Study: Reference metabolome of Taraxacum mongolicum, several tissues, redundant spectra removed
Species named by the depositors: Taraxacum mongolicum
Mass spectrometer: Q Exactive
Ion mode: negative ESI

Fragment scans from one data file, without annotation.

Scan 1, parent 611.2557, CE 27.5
|mz|Rel. Int.|
|---|---|
|59.0125|826|
|71.0125|227|
|72.9917|40|
|73.0282|42|
|85.0283|53|
|87.0077|40|
|89.0232|182|
|96.9591|58|
|99.0439|103|
|101.0233|130|
|113.0233|93|
|119.0340|47|
|150.0316|40|
|165.1275|47|
|207.1384|152|
|209.1177|306|
|225.1495|96|
|227.1288|77|
|251.1286|108|
|269.1393|740|
|270.1429|36|
|285.0394|45|
|286.0415|32|
|287.1489|62|
|431.1924|163|
|449.2027|999|
|450.2054|77|
|611.2505|138|

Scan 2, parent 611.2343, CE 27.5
|mz|Rel. Int.|
|---|---|
|59.0125|110|
|83.0126|49|
|96.9589|45|
|134.0364|36|
|135.0441|999|
|136.0475|44|
|179.0341|879|
|180.0377|42|
|227.1283|55|
|287.1497|70|
|431.1915|72|
|611.2336|174|

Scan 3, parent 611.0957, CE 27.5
|mz|Rel. Int.|
|---|---|
|59.0125|164|
|69.9111|129|
|78.9577|999|
|96.9587|470|
|152.9944|655|
|191.0560|235|
|277.2169|327|
|278.2184|212|
|279.2250|182|
|354.2135|168|
|457.9557|161|
|539.6343|165|

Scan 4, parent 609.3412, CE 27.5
|mz|Rel. Int.|
|---|---|
|71.0125|103|
|177.0915|41|
|192.1148|90|
|205.1228|47|
|218.0947|32|
|220.1463|676|
|221.1540|999|
|222.1574|69|
|231.1749|78|
|236.1049|839|
|237.1088|50|
|275.1276|44|
|275.1646|55|
|293.1761|219|
|315.1576|34|
|334.0740|33|
|492.0611|32|
|591.3311|35|
|609.3406|659|

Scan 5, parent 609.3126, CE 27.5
|mz|Rel. Int.|
|---|---|
|59.0125|371|
|71.0125|503|
|73.0281|134|
|78.9576|42|
|85.0281|156|
|87.0076|52|
|89.0231|367|
|93.0336|31|
|96.9588|265|
|99.0078|96|
|101.0231|286|
|113.0235|128|
|119.0338|50|
|125.0234|63|
|131.0338|51|
|135.0431|33|
|143.0338|36|
|149.0443|57|
|151.0388|45|
|161.0447|51|
|175.0392|41|
|191.0549|64|
|211.1326|63|
|285.0397|130|
|397.1336|32|
|417.2492|126|
|549.2911|999|
|550.2953|135|

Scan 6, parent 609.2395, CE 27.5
|mz|Rel. Int.|
|---|---|
|59.0125|607|
|71.0125|417|
|73.0282|448|
|81.0332|34|
|83.0126|134|
|85.0282|73|
|87.0074|63|
|89.0231|59|
|96.9588|262|
|101.0233|340|
|113.0234|137|
|125.0960|175|
|151.0393|36|
|161.0443|98|
|187.0969|101|
|225.1492|999|
|226.1526|45|
|269.1391|77|
|284.0332|44|
|299.0550|42|
|315.0507|46|
|343.1754|106|
|361.2230|62|
|473.2026|63|
|491.2132|187|
|523.2375|61|
|565.2487|598|
|566.2514|106|

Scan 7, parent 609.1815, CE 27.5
|mz|Rel. Int.|
|---|---|
|59.0124|117|
|71.0125|193|
|85.0282|148|
|93.0331|62|
|96.9588|242|
|99.0074|47|
|101.0229|62|
|106.0410|67|
|107.0490|197|
|113.0232|286|
|119.0491|86|
|123.0439|55|
|133.0284|266|
|143.0339|44|
|147.0440|85|
|151.0390|581|
|165.0547|281|
|175.0391|999|
|176.0425|45|
|190.0255|43|
|193.0498|248|
|205.0499|251|
|223.0605|462|
|247.0603|41|
|253.0714|105|
|279.1235|91|
|285.0397|69|
|295.0820|75|

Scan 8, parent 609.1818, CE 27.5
|mz|Rel. Int.|
|---|---|
|59.0125|503|
|71.0125|351|
|85.0283|76|
|89.0231|530|
|93.0332|38|
|101.0231|196|
|106.0411|78|
|107.0490|371|
|113.0233|220|
|119.0338|216|
|121.0282|55|
|125.0232|48|
|133.0281|49|
|143.0339|61|
|145.0651|107|
|151.0391|999|
|161.0445|78|
|173.0597|137|
|175.0393|89|
|179.0553|372|
|205.0498|50|
|217.0499|340|
|223.0604|38|
|295.0819|43|

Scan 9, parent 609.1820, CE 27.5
|mz|Rel. Int.|
|---|---|
|59.0125|106|
|71.0125|200|
|85.0282|151|
|93.0333|71|
|96.9589|298|
|99.0076|55|
|101.0233|73|
|106.0411|83|
|107.0490|200|
|113.0233|265|
|119.0493|73|
|123.0439|55|
|125.0231|40|
|133.0285|283|
|147.0443|69|
|151.0391|551|
|161.0599|44|
|165.0550|240|
|175.0392|999|
|176.0428|50|
|193.0499|261|
|205.0501|210|
|223.0606|389|
|247.0606|49|
|253.0716|78|
|285.0399|181|
|295.0824|61|
|579.2091|53|

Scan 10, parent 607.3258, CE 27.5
|mz|Rel. Int.|
|---|---|
|59.0124|261|
|60.9914|56|
|71.0124|106|
|78.9578|165|
|88.9868|309|
|89.0233|85|
|93.0332|44|
|96.9588|56|
|96.9686|58|
|165.1269|70|
|166.9106|54|
|183.1380|133|
|195.1383|166|
|213.1490|999|
|214.1512|73|
|217.0021|202|
|291.1959|143|
|292.1995|142|
|409.2971|660|
|410.2976|130|
|449.1851|172|
|460.2220|47|
|500.5397|54|
|523.1560|60|
|547.1508|111|

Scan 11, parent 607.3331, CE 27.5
|mz|Rel. Int.|
|---|---|
|59.0125|999|
|71.0126|396|
|73.0281|123|
|80.9640|110|
|83.0128|70|
|85.0282|166|
|87.0075|101|
|89.0231|240|
|95.0126|43|
|96.9588|144|
|97.0284|50|
|99.0074|43|
|101.0232|261|
|113.0231|188|
|116.9711|61|
|119.0343|77|
|125.0236|96|
|161.0449|94|
|209.1175|571|
|235.0820|71|
|359.2795|135|
|397.1343|336|
|415.1445|138|
|487.3270|102|
|503.3225|215|
|521.3334|172|
|563.3427|558|
|564.3455|64|

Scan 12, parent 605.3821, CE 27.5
|mz|Rel. Int.|
|---|---|
|59.0125|34|
|93.0332|47|
|165.1275|283|
|244.1077|78|
|247.2063|144|
|273.1862|75|
|291.1964|999|
|292.1999|78|
|313.1783|243|
|605.3820|309|

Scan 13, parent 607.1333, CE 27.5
|mz|Rel. Int.|
|---|---|
|96.9589|999|

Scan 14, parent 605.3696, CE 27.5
|mz|Rel. Int.|
|---|---|
|59.0125|999|
|89.0232|38|

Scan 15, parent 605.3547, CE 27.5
|mz|Rel. Int.|
|---|---|
|59.0125|999|
|75.0075|44|
|447.1335|46|

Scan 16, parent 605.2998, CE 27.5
|mz|Rel. Int.|
|---|---|
|71.0125|89|
|78.9846|57|
|79.9560|128|
|80.9639|801|
|85.0281|29|
|87.0075|35|
|94.9796|168|
|106.9796|39|
|122.9747|35|
|125.0234|41|
|134.9746|48|
|148.9905|69|
|152.9852|62|
|164.9853|128|
|206.9960|26|
|225.0068|143|
|299.0436|33|
|605.3000|999|

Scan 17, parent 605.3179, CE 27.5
|mz|Rel. Int.|
|---|---|
|59.0125|999|
|61.9869|87|
|71.0125|172|
|73.0283|74|
|78.9576|71|
|80.9641|38|
|83.0490|31|
|85.0285|61|
|89.0231|69|
|96.9590|168|
|98.9547|66|
|101.0234|94|
|112.9867|34|
|113.0231|64|
|116.9712|79|
|171.1015|34|
|251.1657|34|
|253.0923|108|
|291.1980|57|
|309.2068|175|
|385.2218|82|
|403.2329|34|
|561.3270|47|

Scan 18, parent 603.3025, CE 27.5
|mz|Rel. Int.|
|---|---|
|59.0125|999|
|71.0125|438|
|72.9917|43|
|73.0282|328|
|83.0126|91|
|85.0282|88|
|87.0075|41|
|89.0232|169|
|96.9589|79|
|101.0232|286|
|113.0233|158|
|119.0339|73|
|161.0447|36|
|211.1697|41|
|517.3007|31|
|543.2797|67|
|559.3121|962|
|560.3162|135|
|561.2903|89|

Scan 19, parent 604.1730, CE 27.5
|mz|Rel. Int.|
|---|---|
|59.0125|39|
|69.0333|34|
|70.0285|38|
|71.0124|42|
|78.9578|107|
|85.0283|434|
|87.0438|55|
|96.0443|999|
|96.9590|123|
|96.9684|156|
|97.0284|69|
|98.9548|85|
|98.9725|34|
|99.0075|45|
|115.0389|37|
|128.0343|83|
|129.0184|127|
|140.0345|33|
|141.0184|38|
|142.0135|172|
|158.0450|413|
|159.0291|31|
|200.0559|39|
|202.0352|191|
|218.0661|43|
|219.0506|49|
|262.0570|486|

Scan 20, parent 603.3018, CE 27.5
|mz|Rel. Int.|
|---|---|
|57.0332|182|
|59.0125|303|
|71.0126|41|
|71.0489|105|
|87.0802|33|
|96.9588|303|
|97.0646|296|
|98.9547|88|
|111.0443|31|
|115.0752|176|
|195.1745|97|
|217.1228|98|
|261.1128|121|
|319.0711|34|
|355.2485|999|
|356.2526|94|
|379.2480|43|

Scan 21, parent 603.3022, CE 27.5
|mz|Rel. Int.|
|---|---|
|59.0125|488|
|71.0125|116|
|87.0077|34|
|89.0231|83|
|96.9587|139|
|101.0231|92|
|109.0644|46|
|112.9871|31|
|113.0230|49|
|113.0593|44|
|125.0960|37|
|161.0443|55|
|163.1118|46|
|191.1438|34|
|209.1173|85|
|211.1340|31|
|245.1908|116|
|253.0928|343|
|289.1808|999|
|290.1852|95|
|307.1914|605|
|308.1946|46|

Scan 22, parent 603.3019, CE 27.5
|mz|Rel. Int.|
|---|---|
|57.0332|33|
|59.0125|999|
|71.0125|538|
|73.0282|136|
|83.0126|76|
|85.0282|242|
|87.0075|44|
|89.0231|170|
|95.0126|50|
|96.9588|55|
|99.0075|61|
|101.0232|308|
|113.0232|289|
|119.0338|72|
|125.0233|35|
|143.0340|61|
|161.0446|96|
|381.2275|39|
|399.2382|110|
|543.2806|579|
|544.2839|90|
|561.2909|529|
|562.2943|80|

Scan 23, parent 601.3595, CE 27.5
|mz|Rel. Int.|
|---|---|
|59.0125|151|
|71.0126|41|
|78.9577|39|
|101.0232|36|
|253.0921|185|
|305.2483|999|
|306.2524|89|

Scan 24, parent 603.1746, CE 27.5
|mz|Rel. Int.|
|---|---|
|59.0125|111|
|71.0125|61|
|79.9560|35|
|96.9588|999|
|101.0232|47|
|101.0596|129|
|115.0753|36|
|543.2829|43|
|603.1754|470|

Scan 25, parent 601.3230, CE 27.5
|mz|Rel. Int.|
|---|---|
|87.0075|999|
|88.0028|167|

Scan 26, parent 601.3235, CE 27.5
|mz|Rel. Int.|
|---|---|
|87.0075|999|
|88.0027|127|
|277.2170|119|

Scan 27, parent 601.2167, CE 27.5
|mz|Rel. Int.|
|---|---|
|78.9577|42|
|96.9589|999|

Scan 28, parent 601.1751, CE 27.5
|mz|Rel. Int.|
|---|---|
|79.9561|44|
|96.9589|999|
|601.1749|301|

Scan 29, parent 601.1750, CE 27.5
|mz|Rel. Int.|
|---|---|
|96.9589|999|
|601.1743|46|

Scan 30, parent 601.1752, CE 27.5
|mz|Rel. Int.|
|---|---|
|79.9561|42|
|96.9589|999|
|601.1751|256|
